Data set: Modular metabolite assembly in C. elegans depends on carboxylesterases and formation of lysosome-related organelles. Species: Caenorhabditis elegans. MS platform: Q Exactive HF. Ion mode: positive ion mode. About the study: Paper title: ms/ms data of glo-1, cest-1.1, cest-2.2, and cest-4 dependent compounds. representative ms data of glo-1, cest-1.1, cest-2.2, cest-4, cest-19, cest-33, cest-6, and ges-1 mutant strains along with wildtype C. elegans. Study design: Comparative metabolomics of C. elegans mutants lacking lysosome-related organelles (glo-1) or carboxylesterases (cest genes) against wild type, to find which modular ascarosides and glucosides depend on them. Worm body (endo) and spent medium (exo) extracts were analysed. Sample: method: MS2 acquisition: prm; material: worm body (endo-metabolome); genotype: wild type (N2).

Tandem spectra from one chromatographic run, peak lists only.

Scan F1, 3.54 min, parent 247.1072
| m/z | rel. int. |
|---|---|
| 208.8832 | 999 |
| 226.8936 | 687 |
| 190.8724 | 126 |
| 180.8885 | 123 |
| 197.8915 | 116 |
| 55.9352 | 33 |
| 141.9450 | 29 |
| 197.0182 | 29 |
| 166.9330 | 28 |
| 81.9641 | 28 |
| 91.8791 | 28 |

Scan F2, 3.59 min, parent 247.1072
| m/z | rel. int. |
|---|---|
| 208.8832 | 999 |
| 226.8938 | 584 |
| 197.8909 | 154 |
| 180.8886 | 129 |
| 190.8721 | 97 |
| 84.0814 | 81 |
| 173.0119 | 70 |
| 228.8778 | 61 |
| 84.9600 | 52 |
| 199.2369 | 51 |
| 230.0858 | 50 |
| 122.0653 | 47 |

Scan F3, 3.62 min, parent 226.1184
| m/z | rel. int. |
|---|---|
| 113.9640 | 999 |
| 153.9952 | 452 |
| 90.9481 | 377 |
| 128.9635 | 342 |
| 72.9376 | 277 |
| 156.9584 | 269 |
| 131.9745 | 251 |
| 174.9698 | 160 |
| 104.9636 | 107 |
| 56.9430 | 90 |
| 146.9737 | 85 |
| 172.0060 | 83 |
| 102.9484 | 81 |
| 130.9792 | 63 |
| 156.1060 | 58 |
| 70.9587 | 56 |
| 197.9839 | 50 |
| 201.7925 | 46 |

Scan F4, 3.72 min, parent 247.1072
| m/z | rel. int. |
|---|---|
| 208.8833 | 999 |
| 226.8936 | 594 |
| 72.0817 | 220 |
| 180.8887 | 108 |
| 84.0452 | 103 |
| 118.0879 | 96 |
| 197.8915 | 94 |
| 190.8735 | 81 |
| 84.9604 | 68 |
| 64.9285 | 63 |
| 55.9354 | 61 |

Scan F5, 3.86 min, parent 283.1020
| m/z | rel. int. |
|---|---|
| 269.0003 | 999 |
| 91.0579 | 665 |
| 141.8663 | 437 |
| 72.0813 | 433 |
| 167.0937 | 392 |
| 75.9697 | 351 |
| 66.0361 | 350 |
| 130.9815 | 321 |
| 88.0100 | 315 |
| 67.9874 | 296 |

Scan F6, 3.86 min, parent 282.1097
| m/z | rel. int. |
|---|---|
| 267.9991 | 999 |
| 266.0205 | 435 |
| 91.0580 | 383 |
| 73.0476 | 354 |
| 136.0620 | 270 |
| 92.0305 | 170 |
| 247.7776 | 140 |
| 155.1910 | 129 |
| 237.0491 | 119 |

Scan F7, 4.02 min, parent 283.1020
| m/z | rel. int. |
|---|---|
| 268.9965 | 999 |
| 267.0175 | 774 |
| 91.0578 | 425 |
| 153.0608 | 415 |
| 95.0859 | 349 |
| 152.0571 | 336 |
| 73.0474 | 327 |
| 237.0568 | 301 |
| 74.0607 | 280 |
| 218.7619 | 272 |
| 92.0569 | 262 |

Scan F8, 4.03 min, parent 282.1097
| m/z | rel. int. |
|---|---|
| 152.0569 | 999 |
| 267.9979 | 251 |
| 72.0818 | 130 |
| 91.0583 | 94 |
| 266.0246 | 77 |
| 70.0660 | 73 |
| 264.1350 | 72 |
| 109.0997 | 48 |
| 73.0476 | 47 |
| 84.0818 | 45 |
| 153.0422 | 40 |
| 84.9917 | 39 |

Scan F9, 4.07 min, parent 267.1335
| m/z | rel. int. |
|---|---|
| 203.0793 | 999 |
| 176.0556 | 198 |
| 206.1292 | 72 |
| 267.1353 | 39 |
| 221.0898 | 28 |

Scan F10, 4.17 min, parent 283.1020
| m/z | rel. int. |
|---|---|
| 268.9975 | 999 |
| 224.0528 | 718 |
| 72.0816 | 508 |
| 267.0179 | 469 |
| 95.0862 | 414 |
| 91.0575 | 397 |
| 124.0750 | 381 |
| 81.0707 | 361 |
| 128.9880 | 351 |
| 84.0811 | 349 |
| 173.0884 | 335 |
| 169.0370 | 335 |
| 155.0758 | 318 |
| 92.9560 | 303 |

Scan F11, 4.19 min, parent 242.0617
| m/z | rel. int. |
|---|---|
| 112.1126 | 999 |
| 185.0922 | 665 |
| 242.0636 | 602 |
| 182.1300 | 255 |
| 225.1613 | 252 |
| 208.8847 | 201 |
| 72.0817 | 185 |
| 85.0770 | 153 |
| 99.0927 | 128 |
| 198.1317 | 119 |
| 173.0936 | 112 |
| 231.9036 | 91 |
| 70.0662 | 90 |
| 140.0332 | 80 |
| 193.1820 | 79 |
| 84.0817 | 75 |
| 192.8210 | 69 |

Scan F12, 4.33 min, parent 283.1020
| m/z | rel. int. |
|---|---|
| 268.9984 | 999 |
| 267.0174 | 902 |
| 251.1023 | 873 |
| 91.0579 | 591 |
| 237.8907 | 588 |
| 92.0374 | 580 |
| 114.0428 | 568 |
| 73.0476 | 547 |
| 183.8346 | 545 |
| 80.0186 | 504 |

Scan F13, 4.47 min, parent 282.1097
| m/z | rel. int. |
|---|---|
| 136.0616 | 999 |
| 267.9994 | 802 |
| 91.0581 | 530 |
| 73.0477 | 346 |
| 266.0199 | 341 |
| 195.1130 | 268 |
| 72.0816 | 199 |
| 190.8608 | 174 |
| 118.9785 | 153 |

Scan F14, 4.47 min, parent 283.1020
| m/z | rel. int. |
|---|---|
| 268.9987 | 999 |
| 130.0502 | 630 |
| 267.0192 | 626 |
| 95.0862 | 486 |
| 272.9851 | 470 |
| 122.8827 | 431 |
| 243.9334 | 424 |
| 263.0441 | 422 |
| 83.0862 | 416 |
| 223.0826 | 386 |
| 248.0904 | 381 |
| 72.0818 | 379 |
| 70.0662 | 362 |

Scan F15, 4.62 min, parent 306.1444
| m/z | rel. int. |
|---|---|
| 167.0929 | 999 |
| 122.0715 | 403 |
| 139.0979 | 394 |
| 81.0454 | 242 |

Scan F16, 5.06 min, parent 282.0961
| m/z | rel. int. |
|---|---|
| 123.0794 | 999 |
| 122.0722 | 923 |
| 268.0005 | 899 |
| 124.0830 | 890 |
| 266.0215 | 569 |
| 91.0579 | 462 |
| 120.0450 | 449 |
| 207.0748 | 367 |
| 73.0478 | 341 |
| 92.0369 | 259 |

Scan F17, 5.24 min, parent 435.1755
| m/z | rel. int. |
|---|---|
| 158.0438 | 999 |
| 142.0476 | 659 |
| 290.0852 | 187 |
| 168.0273 | 126 |
| 136.0620 | 77 |
| 316.0670 | 62 |
| 184.0237 | 61 |
| 172.1480 | 37 |
| 162.0413 | 37 |

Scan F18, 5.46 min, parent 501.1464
| m/z | rel. int. |
|---|---|
| 166.0723 | 999 |
| 120.0447 | 778 |
| 121.0484 | 299 |
| 122.0508 | 107 |
| 121.0658 | 80 |
| 71.9887 | 72 |
| 51.9040 | 62 |
| 73.0464 | 58 |
| 53.0631 | 52 |

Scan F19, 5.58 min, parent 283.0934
| m/z | rel. int. |
|---|---|
| 267.0193 | 999 |
| 69.0707 | 907 |
| 91.0583 | 904 |
| 92.0301 | 847 |
| 84.0814 | 811 |
| 81.0705 | 808 |
| 62.0670 | 748 |
| 55.8927 | 707 |
| 141.1705 | 687 |

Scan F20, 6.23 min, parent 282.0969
| m/z | rel. int. |
|---|---|
| 268.0000 | 999 |
| 266.0197 | 733 |
| 72.0813 | 485 |
| 91.0584 | 444 |
| 136.0758 | 411 |
| 73.0655 | 398 |
| 120.0445 | 397 |
| 92.0313 | 341 |
| 107.0495 | 338 |

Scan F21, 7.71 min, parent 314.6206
| m/z | rel. int. |
|---|---|
| 258.0872 | 999 |
| 159.0917 | 602 |
| 283.0824 | 459 |
| 184.0869 | 382 |
| 216.1132 | 186 |
| 272.1028 | 170 |
| 214.0975 | 99 |
| 230.0924 | 81 |

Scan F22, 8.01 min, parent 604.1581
| m/z | rel. int. |
|---|---|
| 120.0447 | 999 |
| 121.0483 | 274 |
| 105.0337 | 190 |
| 184.0733 | 150 |
| 86.0969 | 85 |
| 92.0302 | 76 |
| 81.0342 | 43 |
| 224.0719 | 43 |
| 104.1077 | 40 |
| 72.0813 | 39 |
| 64.9693 | 39 |
| 57.9304 | 37 |

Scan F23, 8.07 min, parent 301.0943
| m/z | rel. int. |
|---|---|
| 255.1126 | 999 |
| 227.1180 | 214 |
| 240.0891 | 83 |
| 227.0815 | 78 |
| 241.0979 | 70 |
| 216.1609 | 50 |
| 283.0532 | 48 |
| 210.0920 | 45 |
| 104.0745 | 41 |
| 73.9283 | 40 |
| 73.9555 | 34 |

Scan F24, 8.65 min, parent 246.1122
| m/z | rel. int. |
|---|---|
| 246.1108 | 999 |
| 219.1003 | 186 |
| 62.0611 | 135 |
| 120.0452 | 124 |
| 86.0970 | 61 |
| 92.0361 | 57 |
| 70.0662 | 44 |
| 113.8482 | 44 |
| 120.9550 | 36 |
| 62.9621 | 32 |
| 57.0350 | 31 |

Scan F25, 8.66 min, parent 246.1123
| m/z | rel. int. |
|---|---|
| 246.1112 | 999 |
| 86.0970 | 151 |
| 219.0998 | 144 |
| 120.0448 | 121 |
| 62.0608 | 90 |
| 84.9603 | 85 |
| 218.0921 | 81 |
| 92.0313 | 79 |
| 186.0926 | 58 |
| 152.0180 | 58 |

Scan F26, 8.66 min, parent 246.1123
| m/z | rel. int. |
|---|---|
| 246.1109 | 999 |
| 120.0447 | 205 |
| 219.0997 | 138 |
| 86.0969 | 134 |
| 84.9602 | 105 |
| 130.0654 | 96 |
| 62.0608 | 87 |
| 160.0387 | 58 |
| 119.9069 | 57 |

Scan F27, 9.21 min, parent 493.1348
| m/z | rel. int. |
|---|---|
| 182.0496 | 999 |
| 251.1150 | 748 |
| 183.0530 | 554 |
| 194.0495 | 437 |
| 250.1121 | 356 |
| 195.0530 | 338 |
| 98.9847 | 79 |
| 121.0287 | 37 |
| 86.0971 | 36 |
| 97.0290 | 34 |
| 69.0706 | 31 |

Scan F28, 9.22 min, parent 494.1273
| m/z | rel. int. |
|---|---|
| 184.0452 | 999 |
| 252.1071 | 674 |
| 196.0450 | 519 |
| 182.0496 | 506 |
| 250.1122 | 265 |
| 194.0497 | 225 |
| 183.0531 | 189 |
| 251.1152 | 149 |
| 98.9844 | 102 |
| 195.0529 | 94 |
| 69.0706 | 52 |
| 86.0970 | 36 |
| 97.0287 | 34 |
| 414.1635 | 28 |
| 121.0288 | 27 |
| 85.0293 | 21 |

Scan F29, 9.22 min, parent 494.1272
| m/z | rel. int. |
|---|---|
| 184.0452 | 999 |
| 252.1074 | 693 |
| 196.0452 | 525 |
| 182.0497 | 509 |
| 194.0497 | 262 |
| 250.1122 | 258 |
| 183.0532 | 180 |
| 251.1151 | 150 |
| 98.9848 | 106 |
| 195.0531 | 102 |
| 97.0291 | 49 |
| 69.0706 | 46 |
| 86.0972 | 45 |
| 92.0367 | 38 |
| 121.0289 | 23 |
| 69.0342 | 20 |

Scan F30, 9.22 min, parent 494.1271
| m/z | rel. int. |
|---|---|
| 184.0450 | 999 |
| 252.1073 | 661 |
| 182.0496 | 528 |
| 196.0449 | 502 |
| 194.0495 | 268 |
| 250.1118 | 268 |
| 183.0533 | 154 |
| 195.0529 | 138 |
| 251.1140 | 120 |
| 98.9845 | 92 |
| 69.0708 | 43 |
| 97.0292 | 36 |
| 121.0293 | 31 |
| 86.0972 | 30 |
| 69.0343 | 28 |
| 92.0375 | 23 |

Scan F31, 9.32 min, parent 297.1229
| m/z | rel. int. |
|---|---|
| 283.0303 | 999 |
| 281.0509 | 558 |
| 266.9991 | 228 |
| 253.1913 | 184 |
| 73.0474 | 160 |
| 91.0576 | 144 |
| 225.0441 | 88 |
| 203.9227 | 67 |
| 265.0188 | 67 |
| 182.9610 | 61 |

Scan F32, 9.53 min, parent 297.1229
| m/z | rel. int. |
|---|---|
| 283.0299 | 999 |
| 281.0504 | 537 |
| 91.0579 | 283 |
| 266.9990 | 210 |
| 73.0475 | 179 |
| 225.0416 | 130 |
| 265.0207 | 114 |
| 182.0723 | 77 |
| 86.0969 | 67 |
| 198.9444 | 60 |
| 51.9453 | 51 |

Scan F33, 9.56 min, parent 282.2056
| m/z | rel. int. |
|---|---|
| 268.0001 | 999 |
| 81.0705 | 872 |
| 182.0444 | 758 |
| 109.0660 | 749 |
| 91.0580 | 473 |
| 131.1355 | 336 |
| 167.8823 | 330 |
| 50.0144 | 305 |

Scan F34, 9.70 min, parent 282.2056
| m/z | rel. int. |
|---|---|
| 267.9998 | 999 |
| 62.0606 | 581 |
| 120.0453 | 523 |
| 266.0207 | 504 |
| 86.0972 | 481 |
| 117.9875 | 456 |
| 245.2565 | 436 |
| 51.9180 | 383 |
| 61.0887 | 379 |
| 50.9419 | 300 |

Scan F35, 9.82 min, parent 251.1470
| m/z | rel. int. |
|---|---|
| 98.9846 | 999 |
| 183.0537 | 317 |
| 182.0501 | 245 |
| 70.0741 | 67 |
| 69.0707 | 62 |
| 166.0267 | 39 |
| 121.0294 | 34 |
| 167.8683 | 33 |
| 195.0514 | 32 |
| 79.9797 | 28 |

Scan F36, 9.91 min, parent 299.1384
| m/z | rel. int. |
|---|---|
| 283.0284 | 999 |
| 281.0509 | 765 |
| 199.1308 | 527 |
| 285.0283 | 426 |
| 86.0973 | 283 |
| 73.0474 | 255 |
| 55.0550 | 204 |
| 237.8059 | 203 |
| 99.0336 | 201 |
| 59.0015 | 198 |

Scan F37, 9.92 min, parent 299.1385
| m/z | rel. int. |
|---|---|
| 285.0302 | 999 |
| 281.0515 | 848 |
| 199.1316 | 589 |
| 243.9439 | 449 |
| 92.0367 | 420 |
| 109.1017 | 416 |
| 81.0566 | 337 |
| 50.9418 | 241 |

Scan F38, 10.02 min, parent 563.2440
| m/z | rel. int. |
|---|---|
| 276.0844 | 999 |
| 277.0876 | 833 |
| 176.0680 | 304 |
| 310.1707 | 240 |
| 309.1668 | 178 |
| 389.1383 | 155 |
| 388.1360 | 145 |
| 177.0718 | 125 |
| 184.0738 | 86 |
| 86.0970 | 75 |
| 258.0744 | 70 |
| 92.0297 | 69 |
| 259.0781 | 57 |
| 400.3983 | 40 |
| 304.2032 | 36 |
| 197.1138 | 35 |
| 266.1525 | 34 |
| 305.7733 | 33 |

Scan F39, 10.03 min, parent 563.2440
| m/z | rel. int. |
|---|---|
| 276.0844 | 999 |
| 277.0879 | 768 |
| 176.0682 | 236 |
| 310.1712 | 215 |
| 389.1398 | 203 |
| 309.1671 | 187 |
| 177.0711 | 134 |
| 258.0744 | 100 |
| 388.1367 | 95 |
| 184.0740 | 66 |
| 259.0780 | 58 |
| 86.0970 | 54 |
| 123.0054 | 43 |
| 407.1536 | 37 |
| 460.2262 | 35 |
| 299.6898 | 33 |
| 395.9374 | 29 |
| 401.1367 | 28 |

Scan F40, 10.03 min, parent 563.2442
| m/z | rel. int. |
|---|---|
| 276.0843 | 999 |
| 277.0876 | 817 |
| 176.0683 | 311 |
| 310.1708 | 258 |
| 389.1396 | 203 |
| 309.1668 | 180 |
| 388.1360 | 116 |
| 258.0739 | 108 |
| 177.0714 | 101 |
| 259.0771 | 66 |
| 184.0735 | 56 |
| 86.0971 | 49 |
| 545.2543 | 43 |
| 123.0055 | 27 |
| 407.1511 | 25 |
| 158.0585 | 22 |

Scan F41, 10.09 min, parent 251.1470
| m/z | rel. int. |
|---|---|
| 98.9847 | 999 |
| 205.1702 | 166 |
| 148.1122 | 46 |
| 152.1421 | 37 |
| 79.0548 | 33 |
| 223.9404 | 31 |
| 81.0705 | 30 |
| 189.8643 | 30 |
| 72.0816 | 29 |
| 184.2280 | 28 |

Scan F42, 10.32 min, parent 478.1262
| m/z | rel. int. |
|---|---|
| 120.0447 | 999 |
| 117.0576 | 364 |
| 109.0288 | 115 |
| 137.0473 | 103 |
| 118.0658 | 43 |
| 184.0750 | 43 |
| 81.0342 | 39 |
| 226.0870 | 39 |
| 81.0708 | 37 |
| 95.0864 | 30 |
| 67.0551 | 29 |
| 337.2751 | 28 |
| 86.0972 | 26 |
| 97.0292 | 25 |
| 138.0558 | 22 |
| 92.0500 | 21 |
| 127.0392 | 20 |

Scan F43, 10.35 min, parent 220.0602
| m/z | rel. int. |
|---|---|
| 146.0236 | 999 |
| 188.0345 | 136 |
| 122.0602 | 134 |
| 92.0374 | 95 |
| 220.0598 | 77 |

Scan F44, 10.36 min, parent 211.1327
| m/z | rel. int. |
|---|---|
| 211.1322 | 999 |
| 121.0480 | 164 |
| 92.0370 | 145 |
| 109.1012 | 80 |
| 70.0657 | 75 |
| 204.1108 | 75 |
| 86.0970 | 72 |
| 173.8389 | 70 |
| 120.0446 | 66 |

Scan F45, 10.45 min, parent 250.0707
| m/z | rel. int. |
|---|---|
| 182.0495 | 999 |
| 69.0708 | 164 |
| 120.0450 | 143 |
| 194.0501 | 125 |
| 106.0294 | 83 |
| 53.0795 | 65 |

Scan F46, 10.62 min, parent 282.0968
| m/z | rel. int. |
|---|---|
| 268.0006 | 999 |
| 264.1961 | 982 |
| 120.0448 | 926 |
| 214.8417 | 700 |
| 54.9047 | 642 |
| 140.0746 | 638 |
| 134.9541 | 573 |

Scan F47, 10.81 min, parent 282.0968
| m/z | rel. int. |
|---|---|
| 120.0449 | 999 |
| 267.9995 | 545 |
| 73.0474 | 244 |
| 92.0376 | 227 |
| 147.8106 | 195 |
| 81.9534 | 155 |
| 59.0774 | 148 |
| 62.0658 | 136 |

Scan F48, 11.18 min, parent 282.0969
| m/z | rel. int. |
|---|---|
| 62.0608 | 999 |
| 267.9999 | 567 |
| 189.0810 | 201 |
| 95.0865 | 190 |
| 79.9766 | 164 |
| 59.0321 | 155 |

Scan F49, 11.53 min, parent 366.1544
| m/z | rel. int. |
|---|---|
| 105.0341 | 999 |
| 184.0733 | 687 |
| 261.2988 | 475 |
| 67.0371 | 363 |

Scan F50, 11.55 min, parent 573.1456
| m/z | rel. int. |
|---|---|
| 120.0447 | 999 |
| 121.0481 | 270 |
| 94.0292 | 204 |
| 95.0328 | 39 |
| 92.0501 | 26 |
| 92.0331 | 24 |

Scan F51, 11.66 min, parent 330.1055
| m/z | rel. int. |
|---|---|
| 285.1603 | 999 |
| 92.0372 | 126 |
| 98.9849 | 112 |
| 259.7819 | 77 |
| 326.9970 | 69 |
| 215.1547 | 67 |
| 75.9116 | 66 |
| 143.8278 | 61 |
| 67.9544 | 53 |

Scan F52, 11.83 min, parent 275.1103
| m/z | rel. int. |
|---|---|
| 145.0481 | 999 |
| 144.0446 | 626 |
| 83.0498 | 172 |
| 84.0531 | 89 |
| 163.0588 | 85 |
| 119.0685 | 52 |
| 162.0549 | 38 |
| 118.0657 | 29 |
| 71.0500 | 27 |
| 85.0652 | 27 |
| 67.0554 | 26 |
| 50.9808 | 23 |

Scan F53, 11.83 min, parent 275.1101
| m/z | rel. int. |
|---|---|
| 145.0481 | 999 |
| 144.0445 | 574 |
| 83.0498 | 132 |
| 119.0692 | 54 |
| 152.8579 | 43 |

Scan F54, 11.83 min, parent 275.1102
| m/z | rel. int. |
|---|---|
| 145.0481 | 999 |
| 144.0446 | 815 |
| 83.0497 | 182 |
| 119.0688 | 75 |
| 56.0758 | 47 |

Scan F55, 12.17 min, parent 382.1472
| m/z | rel. int. |
|---|---|
| 120.0447 | 999 |
| 121.0481 | 619 |
| 184.0742 | 124 |
| 82.0841 | 56 |

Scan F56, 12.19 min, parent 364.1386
| m/z | rel. int. |
|---|---|
| 120.0447 | 999 |
| 121.0478 | 348 |
| 227.0901 | 139 |
| 128.0710 | 137 |
| 184.0744 | 134 |
| 199.0951 | 117 |
| 122.0502 | 80 |
| 69.0707 | 76 |
| 325.0538 | 67 |
| 185.1301 | 60 |
| 59.0513 | 58 |

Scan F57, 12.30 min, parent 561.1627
| m/z | rel. int. |
|---|---|
| 120.0447 | 999 |
| 83.0497 | 184 |
| 202.0863 | 147 |
| 55.0551 | 52 |
| 92.0500 | 28 |
| 184.0746 | 21 |

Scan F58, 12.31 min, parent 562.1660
| m/z | rel. int. |
|---|---|
| 120.0446 | 999 |
| 121.0481 | 412 |
| 83.0497 | 192 |
| 184.0744 | 113 |
| 202.0868 | 79 |
| 92.0305 | 53 |
| 55.0551 | 47 |
| 203.0906 | 47 |
| 84.0530 | 46 |
| 92.0498 | 27 |
| 182.1273 | 24 |
| 86.0969 | 23 |
| 118.0653 | 21 |

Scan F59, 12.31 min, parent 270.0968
| m/z | rel. int. |
|---|---|
| 228.0850 | 999 |
| 256.0796 | 358 |
| 227.0816 | 144 |
| 182.0799 | 40 |
| 196.2066 | 23 |
| 210.0756 | 22 |
| 214.0658 | 22 |
| 74.0606 | 21 |
| 95.0856 | 21 |

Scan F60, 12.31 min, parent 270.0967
| m/z | rel. int. |
|---|---|
| 228.0850 | 999 |
| 256.0793 | 309 |
| 227.0822 | 149 |
| 182.0790 | 33 |
| 255.0780 | 29 |
| 246.8875 | 27 |
| 151.9886 | 24 |
| 74.0609 | 23 |

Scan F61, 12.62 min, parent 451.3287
| m/z | rel. int. |
|---|---|
| 184.0734 | 999 |
| 86.0970 | 193 |
| 124.9999 | 116 |
| 202.9287 | 75 |
| 104.0190 | 72 |
| 53.0117 | 52 |

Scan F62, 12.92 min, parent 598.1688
| m/z | rel. int. |
|---|---|
| 120.0447 | 999 |
| 184.0734 | 154 |
| 104.1075 | 135 |
| 121.0484 | 110 |
| 92.0308 | 92 |
| 295.1520 | 90 |
| 146.8356 | 71 |

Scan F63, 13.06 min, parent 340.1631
| m/z | rel. int. |
|---|---|
| 223.1062 | 999 |
| 222.1029 | 590 |
| 340.1640 | 535 |
| 196.0959 | 64 |
| 195.0918 | 59 |
| 117.0578 | 22 |

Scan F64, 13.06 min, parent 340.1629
| m/z | rel. int. |
|---|---|
| 223.1061 | 999 |
| 222.1028 | 596 |
| 340.1640 | 575 |
| 196.0951 | 57 |
| 195.0922 | 45 |
| 184.0735 | 29 |

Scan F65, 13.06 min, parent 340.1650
| m/z | rel. int. |
|---|---|
| 223.1062 | 999 |
| 340.1637 | 668 |
| 222.1028 | 563 |
| 195.0915 | 56 |
| 92.0306 | 40 |
| 196.0952 | 36 |
| 117.0573 | 24 |
| 69.0705 | 23 |
| 213.0668 | 21 |
| 131.0691 | 21 |

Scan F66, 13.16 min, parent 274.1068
| m/z | rel. int. |
|---|---|
| 144.0447 | 999 |
| 256.2649 | 590 |
| 106.0865 | 581 |
| 142.0213 | 322 |
| 88.0765 | 303 |
| 89.9785 | 270 |
| 205.0268 | 268 |

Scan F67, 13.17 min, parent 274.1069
| m/z | rel. int. |
|---|---|
| 144.0448 | 999 |
| 92.0307 | 551 |
| 256.2626 | 399 |
| 106.0871 | 348 |
| 171.9320 | 330 |
| 264.1282 | 324 |
| 268.2765 | 313 |
| 144.9014 | 301 |
| 122.8795 | 255 |
| 71.8929 | 254 |

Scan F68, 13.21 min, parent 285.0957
| m/z | rel. int. |
|---|---|
| 268.0915 | 999 |
| 285.0948 | 205 |
| 253.0680 | 111 |
| 109.1014 | 49 |
| 267.0846 | 47 |
| 160.9583 | 44 |
| 174.9492 | 40 |
| 164.0099 | 39 |
| 95.0867 | 37 |
| 90.8592 | 36 |
| 279.7074 | 36 |

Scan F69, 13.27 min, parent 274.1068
| m/z | rel. int. |
|---|---|
| 144.0447 | 999 |
| 106.0865 | 850 |
| 88.0763 | 790 |
| 92.0311 | 720 |
| 256.2644 | 483 |
| 75.8922 | 411 |

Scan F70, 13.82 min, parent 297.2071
| m/z | rel. int. |
|---|---|
| 283.0310 | 999 |
| 281.0507 | 675 |
| 91.0580 | 237 |
| 267.0000 | 216 |
| 225.0437 | 155 |
| 73.0474 | 143 |
| 265.0207 | 131 |
| 284.3015 | 94 |
| 279.1782 | 91 |
| 72.0811 | 85 |
| 243.9740 | 85 |

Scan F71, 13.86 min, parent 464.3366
| m/z | rel. int. |
|---|---|
| 408.1823 | 999 |
| 172.9525 | 698 |
| 184.0734 | 578 |
| 154.9419 | 418 |
| 390.1699 | 318 |
| 310.2056 | 251 |
| 86.0973 | 225 |
| 136.9319 | 219 |
| 298.2059 | 173 |
| 254.2484 | 173 |
| 190.9641 | 135 |
| 292.2659 | 128 |
| 372.1623 | 96 |
| 110.0724 | 78 |
| 331.3142 | 73 |
| 426.1999 | 61 |
| 98.0967 | 58 |
| 316.2174 | 55 |

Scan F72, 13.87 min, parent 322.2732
| m/z | rel. int. |
|---|---|
| 299.0616 | 999 |
| 281.0515 | 229 |
| 283.0305 | 150 |
| 184.0737 | 66 |
| 244.0008 | 50 |
| 67.9584 | 49 |
| 90.0470 | 48 |
| 65.0480 | 44 |
| 54.9303 | 41 |
| 56.0448 | 39 |

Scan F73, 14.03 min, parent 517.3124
| m/z | rel. int. |
|---|---|
| 184.0733 | 999 |
| 86.0968 | 244 |
| 185.0770 | 204 |
| 125.0002 | 86 |
| 104.1075 | 45 |
| 500.8496 | 38 |
| 267.3330 | 37 |
| 79.9706 | 35 |

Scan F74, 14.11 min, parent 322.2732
| m/z | rel. int. |
|---|---|
| 299.0617 | 999 |
| 281.0513 | 294 |
| 283.0309 | 265 |
| 184.0744 | 107 |
| 201.0312 | 63 |
| 55.0550 | 58 |
| 147.1721 | 55 |
| 55.0249 | 50 |
